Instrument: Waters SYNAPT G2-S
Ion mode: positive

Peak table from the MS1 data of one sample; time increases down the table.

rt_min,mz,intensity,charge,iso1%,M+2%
10.48,734.322,4.7e2,-,-,-
10.48,507.212,4.7e2,-,-,-
10.49,453.187,7.2e2,-,-,-
10.49,254.120,7.1e2,-,-,-
10.49,344.113,6.6e2,-,-,-
10.49,686.190,6.3e2,-,-,-
10.49,172.043,5.8e2,-,-,-
10.49,632.275,5.0e2,-,-,-
10.49,631.282,7.3e2,-,-,-
10.49,433.183,6.1e2,-,-,-
10.49,347.134,6.0e2,-,-,-
10.49,303.088,5.4e2,-,-,-
10.49,557.231,5.3e2,-,-,-
10.50,556.241,9.2e2,-,-,-
10.50,761.224,6.9e2,-,-,-
10.50,524.229,6.0e2,-,-,-
10.50,560.248,5.6e2,-,-,-
10.50,374.144,9.2e2,-,-,-
10.50,686.198,9.0e2,1,33,-
10.50,294.143,6.9e2,-,-,-
10.50,621.284,6.1e2,-,-,-
10.50,276.089,5.8e2,-,-,-
10.50,576.270,5.5e2,-,-,-
10.50,246.079,5.3e2,-,-,-
10.50,561.236,5.1e2,-,-,-
10.50,401.146,5.8e2,-,-,-
10.50,760.203,5.8e2,-,-,-
10.51,418.156,6.4e2,-,-,-
10.51,612.181,5.3e2,-,-,-
10.52,295.131,6.3e2,-,-,-
10.52,544.171,6.2e2,-,-,-
10.52,375.093,5.7e2,-,-,-
10.52,330.102,5.6e2,-,-,-
10.52,184.993,4.5e2,-,-,-
10.53,576.278,5.7e2,-,-,-
10.53,615.205,5.3e2,-,-,-
10.53,762.213,5.1e2,-,-,-
10.53,835.236,7.9e2,1,47,-
10.55,588.207,6.2e2,-,-,-
10.55,467.232,5.9e2,-,-,-
10.55,130.049,5.8e2,-,-,-
10.55,84.045,4.6e2,-,-,-
10.55,686.246,4.6e2,-,-,-
10.56,834.247,9.1e2,-,-,-
10.57,275.093,8.9e2,-,-,-
10.57,187.144,7.8e2,-,-,-
10.57,523.238,7.0e2,-,-,-
10.57,439.218,6.5e2,-,-,-
10.57,260.093,4.8e2,-,-,-
10.57,669.353,4.8e2,-,-,-
10.57,245.111,4.6e2,-,-,-
10.58,434.197,7.9e2,-,-,-
10.58,303.103,6.1e2,-,-,-
10.58,675.318,5.7e2,-,-,-
10.58,505.233,5.6e2,-,-,-
10.58,418.169,5.6e2,-,-,-
10.58,536.163,5.4e2,-,-,-
10.58,502.200,5.1e2,-,-,-
10.59,454.156,5.6e2,-,-,-
10.59,557.244,5.4e2,-,-,-
10.61,485.203,7.7e2,-,-,-
10.61,326.377,9.3e2,-,-,-
10.61,631.276,8.3e2,-,-,-
10.61,718.346,7.6e2,-,-,-
10.61,556.241,7.4e2,-,-,-
10.61,648.288,7.3e2,-,-,-
10.61,533.243,6.5e2,-,-,-
10.61,652.329,6.0e2,-,-,-
10.61,604.280,5.7e2,-,-,-
10.61,341.180,5.4e2,-,-,-
10.61,329.112,5.2e2,-,-,-
10.62,231.062,8.5e2,-,-,-
10.62,697.367,7.8e2,-,-,-
10.62,415.171,6.7e2,-,-,-
10.62,416.162,6.6e2,-,-,-
10.62,982.271,6.4e2,-,-,-
10.62,507.218,5.7e2,-,-,-
10.62,308.131,4.9e2,-,-,-
10.62,463.202,4.5e2,-,-,-
10.63,483.254,6.2e2,-,-,-
10.63,599.233,5.8e2,-,-,-
10.63,457.160,5.6e2,-,-,-
10.63,391.170,5.1e2,-,-,-
10.64,610.182,8.3e2,-,-,-
10.64,445.181,6.9e2,-,-,-
10.64,557.232,5.9e2,-,-,-
10.64,520.237,4.9e2,-,-,-
10.64,268.262,4.7e2,-,-,-
10.64,767.394,4.6e2,-,-,-
10.65,433.174,7.5e2,-,-,-
10.65,102.055,6.4e2,-,-,-
10.65,551.255,6.4e2,-,-,-
10.65,625.328,5.4e2,-,-,-
10.65,449.197,5.0e2,-,-,-
10.65,467.236,5.0e2,-,-,-
10.65,410.179,5.0e2,-,-,-
10.69,297.144,6.3e2,-,-,-
10.69,405.166,6.3e2,-,-,-
10.69,528.197,5.8e2,-,-,-
10.69,183.086,4.8e2,-,-,-
10.70,375.101,5.5e2,-,-,-
10.70,505.232,5.8e2,-,-,-
10.71,489.201,6.4e2,-,-,-
10.72,542.920,6.8e2,-,-,-
10.72,139.123,5.9e2,-,-,-
10.72,123.091,5.3e2,-,-,-
10.72,546.914,5.3e2,-,-,-
10.72,476.204,4.8e2,-,-,-
10.72,533.230,4.7e2,-,-,-
10.72,228.089,4.7e2,-,-,-
10.72,611.182,5.9e2,-,-,-
10.72,436.180,5.6e2,-,-,-
10.72,296.107,5.3e2,-,-,-
10.74,416.168,4.7e2,-,-,-
10.74,348.066,4.5e2,-,-,-
10.74,316.121,4.5e2,-,-,-
10.75,452.206,8.8e2,-,-,-
10.75,397.140,8.7e2,-,-,-
10.75,533.244,6.8e2,-,-,-
10.75,564.271,5.1e2,-,-,-
10.75,338.142,5.0e2,-,-,-
10.75,258.278,8.2e2,-,-,-
10.75,453.187,7.5e2,-,-,-
10.75,381.168,6.8e2,-,-,-
10.75,670.337,6.7e2,-,-,-
10.75,670.272,5.6e2,-,-,-
10.75,230.247,4.8e2,-,-,-
10.75,507.211,4.6e2,-,-,-
10.76,268.299,5.8e2,-,-,-
10.77,462.194,9.4e2,-,-,-
10.77,686.204,9.1e2,-,-,-
10.77,397.146,7.8e2,-,-,-
10.77,524.224,7.1e2,-,-,-
10.77,462.210,6.8e2,1,45,-
10.77,740.388,5.2e2,-,-,-
10.77,401.144,5.0e2,-,-,-
10.77,447.179,4.7e2,-,-,-
10.77,372.162,4.5e2,-,-,-
10.78,489.191,7.5e2,-,-,-
10.78,280.097,7.5e2,-,-,-
10.78,486.185,7.4e2,-,-,-
10.78,206.995,7.0e2,-,-,-
10.78,545.222,5.5e2,-,-,-
10.78,741.386,5.0e2,-,-,-
10.78,487.192,4.9e2,-,-,-
10.78,491.212,4.7e2,-,-,-
10.78,344.117,4.5e2,-,-,-
10.79,270.144,8.2e2,-,-,-
10.79,981.275,7.3e2,-,-,-
10.79,181.085,6.7e2,-,-,-
10.79,714.300,5.8e2,-,-,-
10.79,334.131,5.2e2,-,-,-
10.80,489.204,6.1e2,-,-,-
10.81,418.172,5.5e2,-,-,-
10.81,723.364,5.2e2,-,-,-
10.81,674.324,4.8e2,-,-,-
10.81,578.255,4.7e2,-,-,-
10.81,471.186,4.6e2,-,-,-
10.82,338.146,6.8e2,-,-,-
10.82,452.200,5.7e2,-,-,-
10.83,491.220,5.2e2,-,-,-
10.83,631.261,5.1e2,-,-,-
10.83,675.318,5.0e2,-,-,-
10.83,155.089,5.0e2,-,-,-
10.84,338.162,8.2e2,-,-,-
10.84,643.270,6.6e2,-,-,-
10.84,909.257,6.3e2,-,-,-
10.84,518.176,5.3e2,-,-,-
10.84,110.072,5.1e2,-,-,-
10.84,575.237,4.9e2,-,-,-
10.86,980.275,8.9e2,-,-,-
10.86,183.040,4.7e2,-,-,-
10.87,347.132,6.7e2,-,-,-
10.88,349.329,7.9e2,-,-,-
10.88,433.178,4.5e2,-,-,-
10.88,252.122,7.3e2,-,-,-
10.88,388.150,4.8e2,-,-,-
10.88,543.920,4.7e2,-,-,-
10.88,546.914,4.6e2,-,-,-
10.91,181.133,5.8e2,-,-,-
10.91,112.087,4.6e2,-,-,-
10.91,170.129,4.6e2,-,-,-
10.92,505.233,5.5e2,-,-,-
10.92,648.282,5.3e2,-,-,-
10.94,304.084,8.4e2,-,-,-
10.94,439.220,8.3e2,-,-,-
10.94,262.150,7.2e2,-,-,-
10.94,242.283,6.8e2,-,-,-
10.94,275.104,6.4e2,-,-,-
10.94,436.182,4.7e2,-,-,-
10.95,467.233,7.4e2,-,-,-
10.95,445.182,7.1e2,-,-,-
10.95,447.178,4.9e2,-,-,-
10.96,537.268,6.7e2,1,47,-
10.96,391.171,5.8e2,-,-,-
10.96,631.268,5.8e2,-,-,-
10.96,982.281,5.2e2,-,-,-
10.96,702.320,5.2e2,-,-,-
10.96,560.240,6.1e2,-,-,-
10.96,231.063,4.7e2,-,-,-
10.98,279.133,5.8e2,-,-,-
10.98,768.402,5.1e2,-,-,-
10.98,564.268,7.9e2,-,-,-
10.98,505.233,6.9e2,-,-,-
10.98,507.218,6.4e2,-,-,-
10.98,494.229,5.9e2,-,-,-
10.98,463.203,4.6e2,-,-,-
10.98,719.328,4.5e2,-,-,-
10.99,906.262,7.7e2,-,-,-
10.99,741.380,6.1e2,-,-,-
11.00,361.142,7.8e2,-,-,-
11.00,341.181,7.0e2,-,-,-
11.00,271.128,6.5e2,-,-,-
11.00,418.152,6.1e2,-,-,-
11.00,697.366,5.6e2,-,-,-
11.00,276.089,5.1e2,-,-,-
11.00,360.148,5.0e2,-,-,-
11.00,551.256,4.8e2,-,-,-
11.00,486.206,4.6e2,-,-,-
11.00,328.120,6.5e2,-,-,-
11.00,487.201,6.3e2,-,-,-
11.00,277.118,5.7e2,-,-,-
11.00,454.156,5.2e2,-,-,-
11.00,491.216,5.0e2,-,-,-
11.00,333.145,4.9e2,-,-,-
11.01,433.178,5.9e2,-,-,-
11.01,405.169,5.7e2,-,-,-
11.02,572.226,9.0e2,-,-,-
11.02,832.248,8.2e2,-,-,-
11.02,156.962,6.3e2,-,-,-
11.02,503.220,5.7e2,-,-,-
11.02,398.126,4.6e2,-,-,-
11.03,378.165,7.7e2,-,-,-
11.03,615.206,4.8e2,-,-,-
11.03,719.338,4.5e2,-,-,-
11.04,772.350,5.6e2,-,-,-
11.04,767.394,4.9e2,-,-,-
11.04,612.181,4.6e2,-,-,-
11.05,447.140,5.7e2,-,-,-
11.05,472.168,5.1e2,-,-,-
11.05,457.162,4.6e2,-,-,-
11.06,501.192,6.5e2,-,-,-
11.06,434.195,7.8e2,-,-,-
11.06,529.890,6.1e2,-,-,-
11.06,285.334,4.9e2,-,-,-
11.06,545.227,4.5e2,-,-,-
11.07,752.232,8.4e2,-,-,-
11.07,412.218,6.8e2,-,-,-
11.07,604.283,6.3e2,-,-,-
11.07,578.253,6.2e2,-,-,-
11.07,439.139,5.1e2,-,-,-
11.07,675.320,4.9e2,-,-,-
11.07,455.147,4.7e2,-,-,-
11.07,225.123,4.5e2,-,-,-
11.08,551.258,6.7e2,-,-,-
11.08,740.388,5.2e2,-,-,-
11.09,480.218,9.1e2,-,-,-
11.09,261.079,6.6e2,-,-,-
11.09,252.123,6.0e2,-,-,-
11.09,403.149,5.2e2,-,-,-
11.09,439.212,4.9e2,-,-,-
11.09,449.198,4.8e2,-,-,-
11.10,631.279,8.6e2,-,-,-
11.10,542.214,6.5e2,-,-,-
11.10,714.306,6.0e2,-,-,-
11.10,375.102,5.4e2,-,-,-
11.10,135.080,4.8e2,-,-,-
11.11,670.270,8.3e2,-,-,-
11.11,501.203,6.8e2,-,-,-
11.11,564.273,6.2e2,-,-,-
11.11,427.152,5.0e2,-,-,-
11.11,227.110,5.0e2,-,-,-
11.11,374.128,4.9e2,-,-,-
11.11,616.263,4.8e2,-,-,-
11.11,485.204,8.1e2,-,-,-
11.11,232.140,7.9e2,-,-,-
11.11,621.289,7.0e2,-,-,-
11.11,980.276,6.2e2,-,-,-
11.11,702.316,6.2e2,-,-,-
11.11,613.251,5.3e2,-,-,-
11.11,490.194,4.5e2,-,-,-
11.12,294.145,5.5e2,-,-,-
11.12,276.092,5.3e2,-,-,-
11.12,610.176,5.3e2,-,-,-
11.15,139.123,9.4e2,-,-,-
11.17,361.144,6.0e2,-,-,-
11.18,523.240,5.6e2,-,-,-
11.18,418.161,6.1e2,-,-,-
11.18,575.235,5.8e2,-,-,-
11.18,319.083,5.6e2,-,-,-
11.18,230.248,5.1e2,-,-,-
11.18,472.174,4.6e2,-,-,-
11.19,648.289,8.9e2,1,56,-
11.19,507.213,6.5e2,-,-,-
11.19,234.096,5.7e2,-,-,-
11.19,485.199,5.2e2,-,-,-
11.19,309.008,4.5e2,-,-,-
11.19,982.267,4.5e2,-,-,-
11.19,723.363,4.7e2,1,75,-
11.20,517.171,9.2e2,-,-,-
11.20,494.233,6.8e2,-,-,-
11.20,907.268,5.8e2,-,-,-
11.20,445.183,4.8e2,-,-,-
11.20,533.224,4.8e2,-,-,-
11.21,745.351,6.9e2,-,-,-
11.21,347.133,6.7e2,-,-,-
11.21,834.248,5.8e2,-,-,-
11.21,349.325,5.0e2,-,-,-
11.21,686.244,5.0e2,-,-,-
11.21,277.086,4.7e2,-,-,-
11.21,473.155,4.7e2,-,-,-
11.21,502.201,4.6e2,-,-,-
11.21,528.196,7.0e2,-,-,-
11.21,564.271,6.8e2,-,-,-
11.21,224.092,6.4e2,-,-,-
11.21,982.278,4.7e2,1,83,-
11.21,504.199,4.6e2,-,-,-
11.21,443.201,4.5e2,-,-,-
11.21,560.228,8.7e2,-,-,-
11.21,604.277,6.9e2,-,-,-
11.21,170.978,6.9e2,-,-,-
11.21,615.208,6.5e2,-,-,-
11.21,344.115,6.3e2,-,-,-
11.21,573.234,5.8e2,-,-,-
11.21,276.089,5.3e2,-,-,-
11.21,78.985,5.2e2,-,-,-
11.21,516.217,5.1e2,-,-,-
11.23,599.232,6.8e2,-,-,-
11.23,434.200,5.3e2,-,-,-
11.23,286.310,5.3e2,-,-,-
11.23,702.302,5.1e2,-,-,-
11.23,338.147,7.7e2,-,-,-
11.23,260.094,5.8e2,-,-,-
11.23,529.888,5.5e2,-,-,-
11.23,246.077,4.5e2,-,-,-
11.24,576.270,9.1e2,-,-,-
11.24,578.253,7.3e2,-,-,-
11.24,439.215,5.6e2,-,-,-
11.25,489.189,9.1e2,1,42,-
11.25,507.199,4.5e2,-,-,-
11.26,659.245,5.2e2,-,-,-
11.26,687.197,4.6e2,-,-,-
11.27,405.166,7.4e2,-,-,-
11.28,505.233,7.0e2,-,-,-
11.28,450.174,5.9e2,-,-,-
11.28,418.171,5.7e2,-,-,-
11.28,474.188,5.4e2,-,-,-
11.28,503.215,8.7e2,-,-,-
11.28,471.180,8.5e2,-,-,-
11.28,588.206,7.6e2,-,-,-
11.28,183.193,5.0e2,-,-,-
11.28,621.294,5.0e2,-,-,-
11.28,330.101,4.8e2,-,-,-
11.28,189.091,4.7e2,-,-,-
11.29,908.252,9.1e2,-,-,-
11.29,772.354,7.4e2,-,-,-
11.29,524.228,5.8e2,-,-,-
11.30,485.207,9.5e2,-,-,-
11.30,236.092,7.3e2,-,-,-
11.30,463.198,6.9e2,-,-,-
11.30,363.159,6.7e2,-,-,-
11.30,241.271,5.7e2,-,-,-
11.30,506.279,5.1e2,-,-,-
11.30,647.309,4.8e2,-,-,-
11.30,416.169,4.8e2,-,-,-
11.30,433.185,4.6e2,-,-,-
11.30,396.197,5.7e2,-,-,-
11.30,127.075,5.2e2,-,-,-
11.30,487.190,5.2e2,-,-,-
11.30,625.326,5.1e2,-,-,-
11.30,554.291,5.0e2,-,-,-
11.30,294.144,4.8e2,-,-,-
11.30,418.162,4.7e2,-,-,-
11.32,643.268,9.1e2,1,51,-
11.32,254.122,5.8e2,-,-,-
11.32,303.107,5.7e2,-,-,-
11.32,982.274,5.2e2,-,-,-
11.34,415.172,5.6e2,-,-,-
11.34,163.042,4.9e2,-,-,-
11.35,533.237,9.1e2,-,-,-
11.35,375.098,8.6e2,-,-,-
11.35,303.089,7.1e2,-,-,-
11.35,472.170,5.6e2,-,-,-
11.35,374.126,5.3e2,-,-,-
11.35,409.178,9.5e2,-,-,-
11.35,416.160,8.3e2,-,-,-
11.35,631.278,5.3e2,-,-,-
11.35,309.008,4.6e2,-,-,-
11.38,224.093,5.6e2,-,-,-
11.39,908.261,9.0e2,-,-,-
11.39,533.229,7.6e2,-,-,-
11.39,270.143,7.0e2,-,-,-
11.39,773.347,5.3e2,-,-,-
11.39,558.255,5.2e2,-,-,-
11.39,278.102,4.9e2,-,-,-
11.39,329.115,4.6e2,-,-,-
11.39,556.252,4.5e2,-,-,-
11.39,348.069,4.5e2,-,-,-
11.40,761.208,4.7e2,-,-,-
11.40,909.253,4.7e2,-,-,-
